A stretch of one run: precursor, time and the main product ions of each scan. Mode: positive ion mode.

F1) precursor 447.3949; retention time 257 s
strong (>30%): 447.3940
medium (5-30%): 107.9643 165.0842 187.0038 202.0652 215.9487 222.1925 223.9501 224.2003 225.2030 233.1411 236.2103 236.9214 238.2205 242.8767 248.9090 254.1707 257.9572 287.1391 313.1931 331.2211 332.8603 332.9111 353.0851 354.3952 401.8603 429.1916 429.3748 429.4143 430.3716 443.6722
weak (<5%): 248.0526 272.9492 378.4187 402.8583 431.1564

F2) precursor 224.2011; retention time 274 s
strong (>30%): 224.2003
medium (5-30%): 97.0617 97.0773 97.9361 97.9677 101.9479 111.0832 112.1176 116.9717 117.9790 120.0874 134.1281 136.0735 142.9774 143.9977 152.1069 159.1375 160.9839 172.9573 182.1526 184.9440 185.0090 185.0453 188.1570 201.0624 201.1781 208.2055 209.2057 210.1820 214.1861 215.1889

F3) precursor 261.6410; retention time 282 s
strong (>30%): 97.0733 104.1104 107.0826 113.9859 125.9384 127.0060 129.0326 135.9456 137.9673 149.1268 153.9555 161.1318 165.0842 168.0201 174.1369 174.9914 179.0080 181.1392 181.9919 185.0737 194.9683 198.0175 203.1359 205.0950 207.1207 212.0822 215.1451 219.0893 237.9148 243.0999 243.9447 244.1281 244.8781 252.9442 253.1848

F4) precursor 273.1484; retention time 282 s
strong (>30%): 109.1055 158.9289 166.0855 186.0822 187.0772 195.0990 197.0971 199.0946 206.0738 215.1977 216.0656 222.1391 226.1189 231.1423 234.7300 240.1333 240.3029 244.1320 253.1332 262.1260 271.1404

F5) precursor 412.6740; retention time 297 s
strong (>30%): 410.9890
medium (5-30%): 119.0864 127.0289 140.1409 183.1192 189.0072 191.1859 198.1161 217.1676 250.9359 260.0334 282.9030 303.1187 305.9910 321.1331 348.8878 365.0365 366.1286 368.2489 369.1470 373.6535 390.9138 392.8600 393.1993 396.2043 398.2033 403.6627 409.9977 410.1219 410.1985 410.2993

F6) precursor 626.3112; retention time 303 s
strong (>30%): 479.2585 480.2586
medium (5-30%): 130.0501 131.0917 139.1114 145.1034 161.0945 165.0905 167.0874 179.0472 185.1095 187.0451 201.1644 202.0380 214.9182 217.1149 217.1598 233.0581 241.0951 265.1904 312.1496 313.1599 325.1471 350.2163 359.2172 368.1437 376.2269 377.2245 394.2399 395.2344 406.3663 413.2596 433.2595 481.2606 551.2779 573.3403

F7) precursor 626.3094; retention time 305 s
strong (>30%): 312.1488 479.2567 480.2590
medium (5-30%): 121.1015 129.0668 137.1320 139.1178 145.0643 146.1023 149.1015 158.9619 161.1001 177.0302 177.0964 179.0510 199.1088 210.1327 213.0888 223.1500 266.1243 283.2075 288.9331 313.1591 317.2142 319.2259 359.1960 369.1543 376.2271 378.2177 394.2355 395.2445 397.8972 411.2024 433.2424 481.2646 491.1815

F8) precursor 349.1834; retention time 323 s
strong (>30%): 349.1831
medium (5-30%): 115.9557 123.0806 173.0960 180.1417 203.1419 217.9775 223.0963 223.1617 232.9378 249.1511 251.1814 254.9075 255.9222 267.0501 272.9165 303.0038 328.2039 346.9124
weak (<5%): 248.8465

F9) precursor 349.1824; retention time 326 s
strong (>30%): 349.1807
medium (5-30%): 135.0516 145.1007 155.0417 176.9453 182.9169 189.0233 192.0092 192.0754 225.1432 235.1329 244.8348 249.1888 256.2598 264.9015 273.2158 299.1534 302.8895 347.1904

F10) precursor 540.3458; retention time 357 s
strong (>30%): 104.1071 184.0748
medium (5-30%): 91.0535 105.1123 107.9691 116.0626 131.0888 140.0672 150.9672 161.1291 166.0648 180.0398 184.1027 199.0261 263.1546 270.2069 274.0481 323.1356 325.1313 355.3057 370.8259 373.8867 379.2005 460.3203 473.2754 475.2083 477.2235 479.2734 481.1917 483.2508 500.0676 503.2413 511.2151 515.1013 516.1904 538.2885

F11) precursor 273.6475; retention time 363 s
strong (>30%): 99.9886 104.1056 112.9873 113.9923 120.9327 134.9959 136.9313 140.9190 154.9399 162.9508 163.0168 166.0701 176.9450 180.9544 184.0739 193.9525 207.8947 208.0040 210.9692 214.9320 236.1289 240.0324 240.0950 244.0264 244.9154 248.1214 254.1578 258.0404
medium (5-30%): 139.0306 178.9680 214.9116 233.1471 254.9898

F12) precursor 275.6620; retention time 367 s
strong (>30%): 112.9917 180.9558 184.0713 184.1300
medium (5-30%): 98.9827 99.9931 104.1082 105.1076 109.0972 113.9923 124.9959 135.1162 151.0065 157.0154 159.0419 159.0996 162.9460 186.9683 192.9588 193.1358 193.9803 195.9283 198.9634 210.9586 211.9800 212.9450 228.9664 229.9432 230.1092 231.1173 235.1174 236.1027 244.1267 245.0588 250.1256 258.0435

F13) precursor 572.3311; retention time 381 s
strong (>30%): 104.1068 445.2681 504.3405
medium (5-30%): 94.9828 137.0551 196.9859 217.1235 222.9687 242.9919 247.9214 268.9400 280.2745 289.9997 307.0639 321.2719 371.9049 395.1628 410.8393 423.2248 424.2344 443.8868 445.4087 446.2713 464.3486 465.2195 469.7592 471.7542 485.1837 505.3486 505.4107 511.1808 511.2681 513.1986 515.1888 550.8995 569.3295

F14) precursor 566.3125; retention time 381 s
strong (>30%): 104.1070 105.1095
medium (5-30%): 140.1478 158.9619 162.9436 208.9497 216.9739 218.9763 226.9507 245.0001 258.1111 276.2112 278.9101 286.0345 295.0414 330.2011 347.2909 372.6959 381.0682 393.2266 405.2193 418.1365 423.8492 435.2165 445.2632 461.2343 462.2410 463.2513 468.7600 479.2576 490.2998 507.2064 507.2602 523.2518 539.3159 564.3448

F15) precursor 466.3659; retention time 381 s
strong (>30%): 150.0666 168.0791 466.3631
medium (5-30%): 129.1008 132.9897 133.0080 139.1084 169.0802 170.0410 192.9344 208.9583 249.1199 251.0965 267.1219 324.7952 325.2580 327.2891 336.8998 346.1384 361.2361 365.1920 375.2514 378.2103 389.1761 392.3243 407.1726 420.2023 421.2555 423.2184 448.3488 448.3931 449.3621 449.4135 452.3886 463.2985 464.2414

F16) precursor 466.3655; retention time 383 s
strong (>30%): 168.0776
medium (5-30%): 104.1064 107.9715 108.9996 112.0754 148.0571 150.0683 151.0654 169.0716 171.1091 224.1111 236.9307 242.1114 262.9066 271.0063 274.9290 288.9193 292.1793 304.9017 310.8894 367.2101 367.2521 368.8633 375.2896 385.8730 396.1758 406.1809 421.1978 428.2235 437.2029 447.2723 448.3459 464.2966 464.3438 466.3668
weak (<5%): 141.0515

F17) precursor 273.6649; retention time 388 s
strong (>30%): 104.1063 118.0035 125.0002 130.9971 135.9228 136.1201 136.9286 158.0374 158.9268 162.9512 166.9591 184.0882 192.9553 195.9204 204.9673 207.9843 208.0093 210.9424 210.9700 214.9151 227.9592 243.0944 244.0261 247.9121 250.9420 258.0441 270.2243
medium (5-30%): 121.0972 166.8074 184.0686 253.0714

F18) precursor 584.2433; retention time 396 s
strong (>30%): 104.1071 584.2417
medium (5-30%): 105.1107 107.9673 124.9998 133.0950 151.0824 162.1060 166.0687 184.0737 186.0850 226.9580 235.1511 237.1366 249.1563 284.1020 288.0267 288.9259 296.0496 318.2073 343.2263 380.3259 413.2706 457.2650 459.2752 460.2849 470.2417 477.1852 496.2262 518.3500 548.2684 564.3580 567.2410 581.3314 582.3133 582.3438

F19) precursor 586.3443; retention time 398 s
strong (>30%): 104.1068 459.2802 460.2881 518.3586
medium (5-30%): 184.0826 186.1473 207.1064 236.9212 243.9411 274.0252 286.1988 292.8903 301.0734 339.2189 365.2067 367.0952 371.2173 387.1637 405.1942 437.2480 460.1883 462.3040 471.2733 475.2391 492.3498 501.2477 515.3185 519.3583 519.4021 520.3638 521.3583 526.3325 547.8102 548.2808 551.3187 584.2191

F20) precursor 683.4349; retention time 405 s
strong (>30%): 683.4387
medium (5-30%): 107.9675 135.0148 136.9655 156.0422 193.1280 243.9485 287.1263 315.1410 317.1935 318.2151 318.2542 329.2111 331.2110 335.1187 348.0481 356.9070 372.1469 390.8743 403.2468 405.2275 408.9055 411.2349 415.8568 530.3510 544.3564 545.3679 588.4008 590.1400 592.7245 615.2814 621.2444 637.1890 660.8350 681.4161
weak (<5%): 351.2336

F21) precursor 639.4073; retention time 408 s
strong (>30%): 639.4047
medium (5-30%): 159.1200 171.0806 198.9319 200.9553 267.9845 293.1772 308.9009 316.2157 335.7391 366.8711 371.1529 374.2343 375.2513 383.9055 414.8546 431.2149 471.3133 473.1773 482.2903 490.0353 497.3048 502.1720 510.8658 517.3638 532.3707 538.0685 561.3768 572.4058 574.3454 575.2902 579.3356 580.3420 637.3242 637.5001 637.7413

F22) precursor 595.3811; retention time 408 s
strong (>30%): 595.3820
medium (5-30%): 104.1066 118.9213 184.0709 226.9596 237.1362 242.2757 252.0939 262.9326 270.0279 274.8864 282.0097 288.0407 301.1362 302.0694 324.9088 346.9200 368.3402 368.8560 388.0069 392.3193 392.8674 413.1984 413.2388 437.2157 458.2787 460.8684 473.2952 489.2562 490.2732 506.2296 551.1937 567.1802 576.7661 576.8474 593.3832

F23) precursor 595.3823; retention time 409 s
strong (>30%): 595.3854
medium (5-30%): 104.1062 105.1098 123.0428 180.9597 203.1784 220.9371 262.9275 270.0174 288.9256 289.1997 292.9175 295.1425 297.8738 298.8983 319.2623 323.1537 324.9199 340.8813 379.3481 423.3852 447.2632 451.2579 458.2478 463.2397 474.2894 479.2912 481.8653 489.2738 490.2985 491.2420 497.3036 508.2589 536.2822 561.1990 593.4157

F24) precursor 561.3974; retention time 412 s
strong (>30%): 561.3962
medium (5-30%): 220.9348 268.1241 279.1622 284.2192 288.9460 336.1141 338.9075 341.8964 353.3094 367.2669 391.2038 404.8659 428.8410 455.3300 461.2136 470.2198 478.8122 494.2374 494.3480 499.2941 500.2844 500.3115 505.2530 511.2922 515.3006 520.4183 558.3270 559.3102
weak (<5%): 501.3017 558.6421

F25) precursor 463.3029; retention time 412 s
strong (>30%): 463.3040
medium (5-30%): 123.0429 124.9354 170.0900 171.0647 186.0849 194.9390 199.0972 201.0452 216.9852 225.1399 232.9193 264.9242 267.2026 288.9224 306.9098 319.1344 325.0133 337.1631 370.2249 373.1678 378.1979 379.2281 399.1717 420.8340 461.2056 461.3461
weak (<5%): 292.9313 319.0775 337.0927 449.7374 461.4701

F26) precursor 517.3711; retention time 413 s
strong (>30%): 517.3733
medium (5-30%): 104.1067 150.9582 184.0778 184.9011 200.9585 213.1539 285.7389 290.8786 292.8983 294.8943 317.9133 344.2938 382.8736 384.2198 429.2701 439.2957 443.8372 446.1882 457.2985 459.2867 473.1652 473.2561 473.2896 488.4250 501.4373 515.3206

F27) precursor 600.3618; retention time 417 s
strong (>30%): 104.1061 473.3007 532.3709
medium (5-30%): 105.1100 474.3036 533.3722 600.3625
weak (<5%): 90.9702 106.1101 107.0532 126.0883 175.9539 224.9283 232.9591 268.0267 293.0509 333.1330 358.8530 371.0799 451.2478 453.2437 455.2373 457.3203 471.4254 473.8960 474.2339 475.3111 493.2564 496.7722 502.7906 513.2284 532.1931 541.2815 551.0159 554.3519 561.2802

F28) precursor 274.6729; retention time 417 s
strong (>30%): 104.1060 131.0003 136.9306 162.9498 184.0723 210.9667
medium (5-30%): 69.9715 105.1081 112.9923 118.9200 125.0001 135.9226 140.0323 140.9216 146.0180 150.0423 151.8345 153.9335 156.8909 170.9582 183.1351 192.9566 201.1527 208.0037 212.9820 214.9616 216.9815 218.9777 223.0131 228.9783 236.9882 240.0331 245.0198 252.9414 255.1428 273.1665

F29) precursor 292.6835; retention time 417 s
strong (>30%): 104.1067 112.9897 162.9436 167.0412 184.0720 185.0793 192.9572 210.9660 228.9806 236.9883 240.0348 254.9977 292.6831
medium (5-30%): 124.9979 135.1210 136.9350 137.0037 140.0347 141.0397 151.1511 154.9397 158.9693 174.9443 198.9706 204.1359 226.0099 235.1269 236.8481 237.9827 244.0159 246.9977 247.1666 270.0147 275.1807 283.7836 284.1813

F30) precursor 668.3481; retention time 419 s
strong (>30%): 473.3032 532.3693 533.3807
medium (5-30%): 104.1053 158.9592 166.0625 243.9413 262.9182 264.9370 295.0985 325.1571 336.9432 360.0338 375.2355 408.1445 421.9169 451.2656 468.9006 474.3098 485.2795 516.1146 516.2231 530.8721 534.3929 570.8540 584.2264 591.8467 594.7844 597.3353 598.2939 603.1278 628.3270 633.5159 648.3893 661.1868 665.1793

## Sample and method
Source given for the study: Scleractinia
Mass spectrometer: maXis
Preparation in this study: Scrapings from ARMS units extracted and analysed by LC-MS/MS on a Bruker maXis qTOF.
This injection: setting: coral reef with pH gradient, Papua New Guinea; method: maXis qTOF LC-MS; material: ARMS unit scrapings
Study: Papua New Guinea pH gradient ARMS
Repository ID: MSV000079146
